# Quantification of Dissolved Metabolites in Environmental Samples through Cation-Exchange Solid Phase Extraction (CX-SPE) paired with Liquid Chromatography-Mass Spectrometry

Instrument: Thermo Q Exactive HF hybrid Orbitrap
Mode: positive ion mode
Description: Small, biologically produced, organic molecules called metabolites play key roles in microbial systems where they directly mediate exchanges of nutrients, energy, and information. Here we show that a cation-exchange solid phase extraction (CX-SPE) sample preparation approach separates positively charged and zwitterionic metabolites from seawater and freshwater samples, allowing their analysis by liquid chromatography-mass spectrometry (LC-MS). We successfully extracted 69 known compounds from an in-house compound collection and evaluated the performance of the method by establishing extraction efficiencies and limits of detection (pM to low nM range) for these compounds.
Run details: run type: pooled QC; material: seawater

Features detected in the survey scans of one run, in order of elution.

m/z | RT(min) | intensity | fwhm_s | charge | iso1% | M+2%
286.185 | 0.22 | 2.7e4 | 6 | - | - | -
94.025 | 0.23 | 3.6e4 | 18 | - | - | -
150.092 | 0.23 | 2.2e4 | 55 | - | - | -
366.211 | 0.23 | 2.0e4 | 7 | - | - | -
106.066 | 0.23 | 1.9e4 | 20 | - | - | -
138.969 | 0.25 | 8.4e4 | 25 | - | - | -
136.971 | 0.25 | 7.7e4 | 28 | - | - | -
144.928 | 0.25 | 4.8e4 | 50 | - | - | -
394.234 | 0.25 | 4.4e4 | 12 | - | - | -
108.081 | 0.25 | 4.2e4 | 33 | - | - | -
300.195 | 0.25 | 2.3e4 | 18 | - | - | -
161.096 | 0.25 | 2.2e4 | 15 | - | - | -
89.108 | 0.26 | 1.3e5 | 75 | - | - | -
298.176 | 0.26 | 2.8e4 | 57 | - | - | -
288.207 | 0.26 | 2.5e4 | 12 | - | - | -
226.211 | 0.28 | 2.1e4 | 30 | - | - | -
209.129 | 0.28 | 1.9e4 | 10 | - | - | -
323.057 | 0.29 | 4.2e4 | 85 | - | - | -
180.102 | 0.29 | 2.7e4 | 83 | - | - | -
130.065 | 0.29 | 2.6e4 | 59 | - | - | -
371.327 | 0.29 | 2.2e4 | 10 | - | - | -
82.946 | 0.33 | 2.5e4 | 60 | - | - | -
73.066 | 0.34 | 3.4e4 | 32 | - | - | -
198.149 | 0.34 | 2.7e4 | 73 | - | - | -
314.018 | 0.34 | 2.5e4 | 72 | - | - | -
279.159 | 0.34 | 1.7e4 | 8 | - | - | -
189.114 | 0.36 | 3.5e4 | 73 | - | - | -
247.166 | 0.36 | 1.9e4 | 11 | - | - | -
168.946 | 0.36 | 1.9e4 | 10 | - | - | -
91.051 | 0.38 | 7.6e4 | 77 | - | - | -
158.081 | 0.38 | 2.2e4 | 25 | - | - | -
212.033 | 0.39 | 1.5e5 | 82 | - | - | -
282.030 | 0.39 | 8.0e4 | 80 | - | - | -
613.246 | 0.39 | 2.6e4 | 79 | - | - | -
97.065 | 0.39 | 2.6e4 | 35 | - | - | -
113.060 | 0.39 | 1.9e4 | 9 | - | - | -
166.975 | 0.41 | 8.2e4 | 83 | - | - | -
170.118 | 0.41 | 2.7e4 | 81 | - | - | -
132.056 | 0.41 | 2.3e4 | 15 | - | - | -
108.056 | 0.41 | 1.8e4 | 7 | - | - | -
138.055 | 0.41 | 1.7e4 | 14 | - | - | -
294.134 | 0.41 | 1.6e4 | 7 | - | - | -
314.179 | 0.42 | 2.1e4 | 60 | - | - | -
156.102 | 0.42 | 1.9e4 | 5 | - | - | -
536.166 | 0.44 | 1.9e4 | 29 | - | - | -
145.986 | 0.44 | 1.9e4 | 8 | - | - | -
416.021 | 0.46 | 2.7e4 | 14 | - | - | -
406.057 | 0.46 | 2.1e4 | 37 | - | - | -
130.061 | 0.46 | 2.1e4 | 62 | - | - | -
182.190 | 0.46 | 1.9e4 | 29 | - | - | -
246.134 | 0.46 | 1.7e4 | 13 | - | - | -
329.280 | 0.47 | 4.0e4 | 84 | - | - | -
214.127 | 0.47 | 3.6e4 | 80 | - | - | -
215.103 | 0.47 | 2.5e4 | 20 | - | - | -
154.086 | 0.47 | 2.4e4 | 12 | - | - | -
67.030 | 0.47 | 2.4e4 | 77 | - | - | -
273.254 | 0.47 | 2.3e4 | 12 | - | - | -
167.118 | 0.47 | 2.2e4 | 15 | - | - | -
247.166 | 0.47 | 2.1e4 | 11 | - | - | -
279.159 | 0.47 | 2.1e4 | 23 | - | - | -
299.160 | 0.47 | 1.9e4 | 6 | - | - | -
421.234 | 0.47 | 1.9e4 | 15 | - | - | -
335.978 | 0.47 | 1.9e4 | 9 | - | - | -
227.783 | 0.47 | 1.8e4 | 6 | - | - | -
226.108 | 0.49 | 2.4e4 | 4 | - | - | -
61.068 | 0.49 | 2.1e4 | 18 | - | - | -
256.059 | 0.50 | 8.7e4 | 72 | - | - | -
175.098 | 0.50 | 2.6e4 | 80 | - | - | -
114.055 | 0.50 | 1.6e4 | 7 | - | - | -
398.994 | 0.52 | 2.2e4 | 26 | - | - | -
180.113 | 0.52 | 1.8e4 | 34 | - | - | -
106.053 | 0.53 | 1.0e5 | 517 | - | - | -
93.034 | 0.53 | 3.7e4 | 71 | - | - | -
213.160 | 0.53 | 2.1e4 | 20 | - | - | -
135.102 | 0.53 | 2.0e4 | 54 | - | - | -
381.109 | 0.53 | 1.9e4 | 19 | - | - | -
158.165 | 0.53 | 1.9e4 | 6 | - | - | -
401.348 | 0.53 | 1.7e4 | 7 | - | - | -
251.223 | 0.53 | 1.7e4 | 8 | - | - | -
251.055 | 0.55 | 2.7e4 | 62 | - | - | -
209.129 | 0.55 | 2.0e4 | 6 | - | - | -
166.086 | 0.55 | 1.9e4 | 16 | - | - | -
88.059 | 0.55 | 1.8e4 | 23 | - | - | -
210.185 | 0.55 | 1.8e4 | 17 | - | - | -
227.777 | 0.55 | 1.7e4 | 4 | - | - | -
180.109 | 0.57 | 1.6e4 | 6 | - | - | -
105.045 | 0.58 | 1.4e5 | 16 | - | - | -
111.067 | 0.61 | 1.1e5 | 88 | - | - | -
126.078 | 0.61 | 3.5e4 | 19 | - | - | -
162.103 | 0.61 | 3.1e4 | 83 | - | - | -
403.234 | 0.61 | 2.7e4 | 18 | - | - | -
663.453 | 0.61 | 2.5e4 | 19 | - | - | -
131.082 | 0.63 | 2.0e4 | 5 | - | - | -
370.187 | 0.64 | 2.3e4 | 6 | - | - | -
461.273 | 0.64 | 2.0e4 | 17 | - | - | -
81.071 | 0.64 | 1.8e4 | 9 | - | - | -
399.972 | 0.68 | 2.7e4 | 71 | - | - | -
134.071 | 0.68 | 2.7e4 | 81 | - | - | -
154.086 | 0.68 | 2.2e4 | 49 | - | - | -
506.206 | 0.69 | 2.7e4 | 80 | - | - | -
